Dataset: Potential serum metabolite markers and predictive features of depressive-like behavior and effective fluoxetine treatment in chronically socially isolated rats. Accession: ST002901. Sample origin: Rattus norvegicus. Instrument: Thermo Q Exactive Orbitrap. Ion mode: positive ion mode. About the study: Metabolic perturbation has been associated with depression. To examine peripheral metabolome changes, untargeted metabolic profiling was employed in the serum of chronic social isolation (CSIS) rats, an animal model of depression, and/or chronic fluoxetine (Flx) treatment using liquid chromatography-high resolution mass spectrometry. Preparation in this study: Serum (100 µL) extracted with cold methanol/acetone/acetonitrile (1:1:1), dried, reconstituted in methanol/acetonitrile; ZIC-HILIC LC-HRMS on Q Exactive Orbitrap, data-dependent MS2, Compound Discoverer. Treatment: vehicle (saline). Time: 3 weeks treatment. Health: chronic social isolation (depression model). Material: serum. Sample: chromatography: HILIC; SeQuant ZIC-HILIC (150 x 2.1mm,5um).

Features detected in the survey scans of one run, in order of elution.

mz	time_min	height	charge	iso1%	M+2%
125.010	3.08	3.5e5	-	-	-
207.047	3.08	2.9e5	-	-	-
84.081	3.08	2.8e5	-	-	-
238.044	3.08	2.4e5	-	-	-
179.025	3.08	1.7e5	-	-	-
101.037	3.08	1.4e5	-	-	-
495.652	3.08	1.3e5	-	-	-
63.022	3.08	1.2e5	-	-	-
81.043	3.08	7.8e4	-	-	-
116.061	3.13	6.9e5	-	-	-
238.002	3.13	4.4e5	-	-	-
177.046	3.13	3.5e5	-	-	-
118.065	3.13	3.2e5	-	-	-
238.158	3.13	3.0e5	-	-	-
152.062	3.13	3.0e5	-	-	-
149.015	3.13	2.9e5	-	-	-
114.010	3.13	2.7e5	-	-	-
182.036	3.13	2.7e5	-	-	-
167.039	3.13	2.2e5	-	-	-
154.042	3.13	2.2e5	-	-	-
144.057	3.13	2.2e5	-	-	-
91.950	3.13	1.9e5	-	-	-
106.065	3.13	1.4e5	-	-	-
89.038	3.13	1.4e5	-	-	-
185.120	3.13	1.3e5	-	-	-
60.023	3.19	1.4e6	-	-	-
115.054	3.19	1.4e6	1	12	-
475.190	3.19	1.2e6	1	27	47
140.026	3.19	1.0e6	-	-	-
154.077	3.19	9.4e5	-	-	-
141.010	3.19	9.2e5	-	-	-
153.069	3.19	8.8e5	-	-	-
138.994	3.19	7.0e5	-	-	-
143.085	3.19	6.6e5	-	-	-
168.081	3.19	6.6e5	-	-	-
83.058	3.19	5.5e5	-	-	-
144.093	3.19	4.8e5	-	-	-
248.083	3.19	4.4e5	-	-	-
137.014	3.19	4.2e5	-	-	-
141.069	3.19	4.0e5	-	-	-
